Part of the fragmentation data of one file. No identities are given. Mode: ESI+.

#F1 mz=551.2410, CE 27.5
strong (>30%): 551.2410
weak (<5%): 81.0700 110.0276 211.0544 233.1411

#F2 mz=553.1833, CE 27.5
strong (>30%): 415.1749 553.1836
medium (5-30%): 267.1028 295.0975 299.0929 313.1078 325.1062 327.0862 340.1293 341.1389 342.1105 351.1251 356.1253 371.1496 373.1266 385.1645 453.1331
weak (<5%): 297.1113

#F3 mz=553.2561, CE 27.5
strong (>30%): 184.0732 383.1832 423.2502 433.2339 465.2626 491.2749 495.2350 535.2623
medium (5-30%): 86.0972 509.2853

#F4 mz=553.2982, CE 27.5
strong (>30%): 553.3013
weak (<5%): 67.0552 81.0708 83.0114 91.0552 93.0707 185.0435 201.0390 203.0527 259.0788 331.1006 359.1328 367.1864 373.1482 415.1967 465.2626 483.2230 535.2938

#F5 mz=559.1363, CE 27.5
strong (>30%): 69.0570 399.1439 559.1362
medium (5-30%): 252.0780 267.1017 268.0740 269.0816 285.0759 295.0965 297.0775 297.1110 299.0918 325.1077 326.0785 327.0860 355.1185 357.0971 437.0999

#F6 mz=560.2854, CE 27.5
strong (>30%): 340.1305 371.1489 385.1643 415.1750
medium (5-30%): 83.0499 295.0964 299.0922 312.0987 325.1075 327.0857 341.1372 342.1095 343.1176 366.1460 367.1546 373.1290 397.1644 416.1792

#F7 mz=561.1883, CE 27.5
strong (>30%): 561.1888
medium (5-30%): 51.0170 88.0167 143.8125 144.0253 150.0630 243.8235 543.9131
weak (<5%): 253.8523

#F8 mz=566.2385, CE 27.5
strong (>30%): 355.1176 399.1438
medium (5-30%): 105.0340 239.1069 265.0860 267.1017 295.0965 297.0759 297.1127 299.0919 313.0694 325.1067 326.0778 327.0860 351.1225 357.0970 369.1326 400.1470

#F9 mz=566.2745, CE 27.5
strong (>30%): 399.1801
medium (5-30%): 299.0912 312.0975 315.0848 316.0929 323.1277 326.1143 330.1096 337.1419 338.1498 343.1172 353.1373 357.1339 368.1617 369.1702 400.1836
weak (<5%): 285.0757 331.1166

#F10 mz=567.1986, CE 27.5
strong (>30%): 567.1993
weak (<5%): 67.0548 105.0703 107.0494 137.0601 163.0753 184.0732 251.1254 283.1505 523.2298 535.2852 539.2236

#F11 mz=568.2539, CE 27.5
strong (>30%): 298.0833 341.1025 383.1490 401.1592
medium (5-30%): 255.0657 283.0611 295.0961 313.1072 321.1122 325.1072 326.0795 327.1230 342.1065 343.1191 351.1231 353.1382 357.1325 359.1116

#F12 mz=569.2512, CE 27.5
strong (>30%): 569.2522
weak (<5%): 69.0221 383.1834 507.2635 525.2607 551.2598

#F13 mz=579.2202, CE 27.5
strong (>30%): 579.2197
weak (<5%): 69.0343 71.0499 73.0292 85.0291 105.0707 111.0446 123.0443 127.0392 135.0443 137.0594 139.0393 163.0398 287.0556 352.1300 364.1274 549.2088 561.2095

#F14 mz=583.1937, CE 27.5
strong (>30%): 583.1938
weak (<5%): 56.9656 69.5418 137.0601

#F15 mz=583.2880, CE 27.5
strong (>30%): 583.2939
weak (<5%): 55.0551 67.0550 79.0549 81.0342 81.0705 83.0497 91.0550 93.0707 105.0703 107.0862 109.1014 121.1015 123.0448 507.2696 525.9227 551.2626 565.2867

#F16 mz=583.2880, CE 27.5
strong (>30%): 583.2939
weak (<5%): 55.0551 67.0550 79.0549 81.0342 81.0705 83.0497 91.0550 93.0707 105.0703 107.0862 109.1014 121.1015 123.0448 507.2696 525.9227 551.2626 565.2867

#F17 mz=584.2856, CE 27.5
strong (>30%): 401.1958
medium (5-30%): 79.0549 105.0340 107.0495 317.1014 318.1098 323.1282 327.1226 331.1185 332.1253 337.1432 338.1494 355.1543 369.1694 370.1766 399.1796 402.1999 549.2479

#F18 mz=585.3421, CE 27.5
strong (>30%): 355.1539
medium (5-30%): 249.0910 263.1066 265.0862 277.0860 280.1093 291.1013 295.1326 309.1121 323.1275 324.1346 356.1588
weak (<5%): 237.0911 281.1164 293.0808 308.1042 325.1070 340.1305

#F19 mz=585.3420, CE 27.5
strong (>30%): 355.1539
medium (5-30%): 249.0910 263.1065 265.0862 277.0859 280.1095 295.1323 309.1122 323.1277 324.1351 356.1596
weak (<5%): 89.0604 235.1117 237.0907 248.0832 293.0808 325.1066 340.1305

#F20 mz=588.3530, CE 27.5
strong (>30%): 355.1539
medium (5-30%): 263.1070 265.0861 277.0855 280.1091 295.1326 309.1121 323.1268 324.1356 356.1596 387.1804
weak (<5%): 237.0909 248.0831 249.0908 281.1164 325.1071 340.1315

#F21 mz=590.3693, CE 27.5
strong (>30%): 355.1537
medium (5-30%): 263.1067 265.0859 277.0857 280.1089 295.1322 309.1119 323.1271 324.1347 340.1281 356.1589 387.1803
weak (<5%): 81.0706 105.0702 145.1014 237.0917 249.0913 279.1007

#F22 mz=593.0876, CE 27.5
strong (>30%): 250.9719
medium (5-30%): 381.0786

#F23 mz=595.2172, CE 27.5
strong (>30%): 55.0551 83.0499
medium (5-30%): 269.0447 279.0655 293.0803 305.0807 312.0626 321.0755 335.0909 339.0856 353.1017 363.0853 364.0949 365.1011 367.1183 377.1013 383.1108 395.1113

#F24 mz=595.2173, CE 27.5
strong (>30%): 55.0551 83.0498 313.0704 339.0862
medium (5-30%): 269.0446 283.0195 298.0470 313.2731 321.0758 324.0628 334.0849 335.0911 336.0990 337.1046 365.1021 367.1176 395.1131 415.2226

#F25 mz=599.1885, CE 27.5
strong (>30%): 599.1890
weak (<5%): 69.4538 525.1899 539.2618

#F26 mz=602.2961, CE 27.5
strong (>30%): 67.0550 70.0658 79.0550 81.0342 81.0706 83.0496 91.0550 93.0704 95.0497 105.0705 119.0860 131.0495 131.0859 137.0600 273.0402 549.2491 585.3063 602.2900

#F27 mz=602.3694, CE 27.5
strong (>30%): 355.1541 356.1615 387.1802
medium (5-30%): 263.1070 265.0865 280.1093 281.1174 285.0760 295.1329 297.1119 299.0909 309.1125 312.1348 323.1276 324.1353 327.1586 341.1384 359.1848

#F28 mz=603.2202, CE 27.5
strong (>30%): 603.2206
weak (<5%): 273.0414 292.1213 293.1248 323.8665

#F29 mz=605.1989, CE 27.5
strong (>30%): 605.1985
medium (5-30%): 69.0870
weak (<5%): 100.0592 175.7843 380.4606 556.9129 584.4520

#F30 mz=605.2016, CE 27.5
strong (>30%): 55.0552 83.0498 299.0550 381.0967
medium (5-30%): 105.0341 228.0415 256.0364 283.0609 284.0312 295.0960 300.0578 323.0898 325.0704 339.0859 341.1013 343.0822 365.1029 383.1137

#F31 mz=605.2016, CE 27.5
strong (>30%): 55.0552 83.0498 299.0550 381.0967
medium (5-30%): 105.0341 228.0415 256.0364 283.0609 284.0312 295.0960 300.0578 323.0898 325.0704 339.0859 341.1013 343.0822 365.1029 383.1137

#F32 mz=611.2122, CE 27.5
strong (>30%): 55.0551 83.0498 149.0235 193.0499
medium (5-30%): 71.0501 237.0754 269.0443 292.0715 307.0964 313.0709 321.0754 335.0909 339.0866 353.1034 365.1021 367.1174 377.1016 395.1123

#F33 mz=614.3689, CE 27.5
strong (>30%): 355.1540
medium (5-30%): 263.1067 265.0859 277.0861 280.1093 295.1324 309.1119 323.1276 324.1351 356.1595 387.1801
weak (<5%): 235.1114 237.0907 248.0832 249.0916 293.0808 340.1308

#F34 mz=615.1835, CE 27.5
strong (>30%): 615.1827
weak (<5%): 137.0596 167.0705

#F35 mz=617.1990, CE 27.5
strong (>30%): 617.1986
weak (<5%): 70.1921 508.0499

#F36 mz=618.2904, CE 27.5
strong (>30%): 295.0957 325.1067 355.1174 357.1331
medium (5-30%): 250.0631 252.0788 265.0859 267.1015 293.0807 310.0829 315.0861 327.0860 329.1016 342.1098 356.1226 358.1371 381.1331 399.1440

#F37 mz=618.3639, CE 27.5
strong (>30%): 355.1540
medium (5-30%): 263.1073 265.0861 277.0855 280.1090 295.1328 309.1116 323.1285 324.1357 356.1599 387.1802
weak (<5%): 105.0704 119.0860 237.0911 249.0909 281.1194 293.0800 325.1048

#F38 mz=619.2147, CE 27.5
strong (>30%): 619.2149

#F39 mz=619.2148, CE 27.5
strong (>30%): 619.2147
weak (<5%): 545.2146

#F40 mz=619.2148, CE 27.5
strong (>30%): 619.2148
weak (<5%): 473.1391 489.1712 601.2048

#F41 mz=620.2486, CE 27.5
strong (>30%): 381.1331
medium (5-30%): 55.0551 83.0498 105.0339 277.0854 291.1014 306.0884 319.0967 334.0843 335.0911 349.1068 350.1144 351.1221 382.1364
weak (<5%): 263.1065 291.0653 305.0803 320.0677

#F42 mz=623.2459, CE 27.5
strong (>30%): 357.1331 421.1256 521.1784 623.2470
medium (5-30%): 252.0778 265.0861 267.1021 281.0818 293.0807 295.0956 315.0864 325.1065 327.0865 342.1098 355.1175 399.1432 422.1285 523.1927

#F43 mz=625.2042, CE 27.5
strong (>30%): 105.0339 381.1331 403.1150 503.1674
medium (5-30%): 55.0551 83.0498 291.1013 305.0810 306.0877 319.0959 321.1122 334.0831 335.0912 349.1068 350.1145 351.1221 382.1365 525.1531

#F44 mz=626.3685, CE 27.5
strong (>30%): 355.1540
medium (5-30%): 263.1068 265.0863 277.0862 280.1096 295.1326 309.1119 323.1277 324.1353 356.1595 387.1805
weak (<5%): 237.0906 248.0834 249.0912 281.1164 340.1304

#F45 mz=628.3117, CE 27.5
strong (>30%): 281.0809 343.1176
medium (5-30%): 55.0551 83.0498 203.1064 210.0676 225.0910 238.0623 253.0860 282.0845 311.0911 313.1063 315.0861 344.1207 351.1231 383.1486 384.1527 506.1864

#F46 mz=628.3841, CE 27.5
strong (>30%): 355.1537 356.1611 387.1799
medium (5-30%): 263.1065 265.0860 280.1091 281.1169 285.0760 295.1324 297.1118 309.1116 312.1350 314.1147 323.1276 324.1353 327.1587 341.1381 359.1857

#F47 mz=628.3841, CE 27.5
strong (>30%): 355.1538
medium (5-30%): 263.1067 265.0862 277.0861 280.1094 295.1326 309.1119 323.1278 324.1352 356.1594 387.1801
weak (<5%): 237.0909 248.0828 249.0912 281.1161 293.0808 325.1069 340.1308

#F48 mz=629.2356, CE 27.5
strong (>30%): 629.2355
weak (<5%): 531.1993

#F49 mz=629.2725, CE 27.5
strong (>30%): 629.2729
weak (<5%): 89.0603

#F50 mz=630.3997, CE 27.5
strong (>30%): 355.1540
medium (5-30%): 249.0912 263.1068 265.0858 277.0860 280.1093 295.1324 309.1118 323.1276 324.1352 356.1587 387.1805
weak (<5%): 237.0906 281.1157 291.1019 293.0806 308.1043 340.1315

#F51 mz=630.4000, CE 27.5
strong (>30%): 355.1540
medium (5-30%): 263.1065 265.0858 277.0863 280.1096 295.1326 309.1119 323.1277 324.1354 356.1594 387.1802
weak (<5%): 249.0913 340.1307

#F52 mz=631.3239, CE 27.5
strong (>30%): 409.1621 631.3235
medium (5-30%): 323.1278 325.0687 355.1537 363.1208 387.1797 411.1776
weak (<5%): 265.0853 295.1323 299.0909 309.1110 318.1100 324.1346 340.0923 356.1600 378.1430 410.1657

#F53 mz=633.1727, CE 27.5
strong (>30%): 83.0498 633.1725
medium (5-30%): 55.0551 69.0290
weak (<5%): 277.0501 279.0661 292.0731 307.0952 313.0702 319.0602 335.0918 350.0789 365.1017 367.1172 377.1032 395.1131 519.1041 573.2076

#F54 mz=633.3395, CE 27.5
strong (>30%): 633.3391
medium (5-30%): 295.1321 299.0908 304.0938 309.1120 313.1065 318.1097 323.1274 355.1541 356.1601 387.1799 409.1620
weak (<5%): 253.0852 265.0864 267.0655 280.1081 281.0814 303.0858

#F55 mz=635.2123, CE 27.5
strong (>30%): 55.0551 83.0498
medium (5-30%): 105.0340 195.1015 266.0572 279.0661 293.0802 297.0752 309.0756 313.0712 321.0751 323.0913 351.0869 353.1021 357.0972 365.1025 383.1131 395.1135

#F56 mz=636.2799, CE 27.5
strong (>30%): 281.0808 311.0915 343.1177
medium (5-30%): 55.0551 83.0498 89.0604 105.0339 182.0728 210.0674 225.0910 238.0618 253.0856 268.0726 313.1063 315.0856 344.1212 351.1234 383.1487

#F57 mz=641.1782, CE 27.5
strong (>30%): 381.1331
medium (5-30%): 55.0551 83.0499 105.0340 277.0861 291.1015 334.0829 335.0915 349.1071 350.1146 351.1219 382.1364 419.0894 519.1417 541.1246
weak (<5%): 279.1012 305.0802 319.0969

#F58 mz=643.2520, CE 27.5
strong (>30%): 643.2523
weak (<5%): 55.0550 67.0551 79.0551 81.0705 91.0551 93.0704 95.0861 105.0706 107.0860

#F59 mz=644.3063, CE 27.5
strong (>30%): 325.1069 355.1175 357.1331
medium (5-30%): 250.0624 252.0777 265.0855 267.1016 293.0804 295.0959 315.0866 323.0916 327.0857 329.1017 342.1096 356.1214 358.1362 399.1437 422.1289

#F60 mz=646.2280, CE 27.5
strong (>30%): 281.0806 311.0910 313.1072 341.1019 343.1176 385.1278
medium (5-30%): 238.0621 251.0703 252.0787 253.0857 266.0577 279.0652 298.0833 301.0700 309.0760 328.0943 355.1178 367.1171

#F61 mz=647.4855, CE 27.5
strong (>30%): 647.4855
medium (5-30%): 335.2178
weak (<5%): 55.0552 57.0708 67.0551 71.0863 81.0706 95.0853 99.0701 167.8657 171.1035 237.0265 254.7516 391.2467 492.2811

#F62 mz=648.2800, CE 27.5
strong (>30%): 55.0551 83.0498 105.0339 353.1382 381.1333
medium (5-30%): 53.0395 95.0496 106.0372 309.0756 310.0823 311.0547 313.0699 321.1114 341.1017 350.1126 369.1329 382.1368 399.1429

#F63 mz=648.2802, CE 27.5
strong (>30%): 105.0339
medium (5-30%): 53.0395 95.0497 353.1384 381.1331
weak (<5%): 106.0371 281.0811 306.0873 311.0549 321.1117 341.1013 369.1328

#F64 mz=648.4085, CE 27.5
strong (>30%): 355.1539
medium (5-30%): 263.1064 265.0860 277.0866 280.1094 295.1323 309.1121 323.1281 324.1346 356.1590 387.1801
weak (<5%): 237.0899 264.1140 340.1306

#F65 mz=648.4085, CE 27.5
strong (>30%): 355.1539
medium (5-30%): 263.1064 265.0860 277.0866 280.1094 295.1323 309.1121 323.1281 324.1346 356.1590 387.1801
weak (<5%): 237.0899 264.1140 340.1306

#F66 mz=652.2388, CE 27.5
strong (>30%): 55.0551 83.0498 105.0339 299.0552
medium (5-30%): 253.0861 279.0653 283.0243 284.0318 297.0751 311.0910 313.0708 327.0861 329.1020 339.0866 341.0657 353.1027 355.1181 381.0954

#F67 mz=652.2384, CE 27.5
strong (>30%): 55.0551 83.0498 105.0339 265.0860 293.0808
medium (5-30%): 249.0549 250.0618 251.0699 266.0899 279.0650 294.0854 299.0551 307.0599 321.0759 325.0703 339.0868 349.0698 353.1021

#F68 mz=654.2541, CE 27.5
strong (>30%): 315.0864 323.0913 341.1018 342.1092 355.1175 397.1281
medium (5-30%): 254.0573 265.0857 293.0804 297.0752 299.0900 300.0629 309.0753 357.0969 358.1042 369.1331 371.1108 415.1378

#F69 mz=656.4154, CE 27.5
strong (>30%): 355.1539
medium (5-30%): 81.0707 263.1062 265.0862 277.0855 280.1093 295.1321 309.1120 323.1274 324.1346 356.1597 387.1804
weak (<5%): 340.1315

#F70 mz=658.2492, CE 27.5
strong (>30%): 253.0860 281.0806 311.0912 313.1069 328.0939 341.1020 343.1174 367.1173 385.1282
medium (5-30%): 251.0699 252.0777 267.0650 279.0652 295.0964 301.0710 309.0756 313.0699 355.1182

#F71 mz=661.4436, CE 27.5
strong (>30%): 525.3184
medium (5-30%): 507.3076 526.3222
weak (<5%): 81.0706

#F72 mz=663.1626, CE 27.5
strong (>30%): 105.0339
medium (5-30%): 53.0395 95.0497 313.0704 349.1070 381.1332 663.1622

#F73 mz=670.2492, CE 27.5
strong (>30%): 251.0703 253.0858 281.0806 311.0911 313.1070 328.0938 341.1019 343.1175 367.1174 385.1281
medium (5-30%): 252.0780 267.0651 279.0653 298.0829 301.0703 309.0761 313.0704 355.1169

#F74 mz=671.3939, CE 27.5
strong (>30%): 55.0551 83.0498
medium (5-30%): 385.1644 467.2064 557.3246 588.3445 589.3519 671.3935
weak (<5%): 203.1793

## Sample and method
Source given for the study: Schisandra chinensis
Mass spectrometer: Q Exactive
Title: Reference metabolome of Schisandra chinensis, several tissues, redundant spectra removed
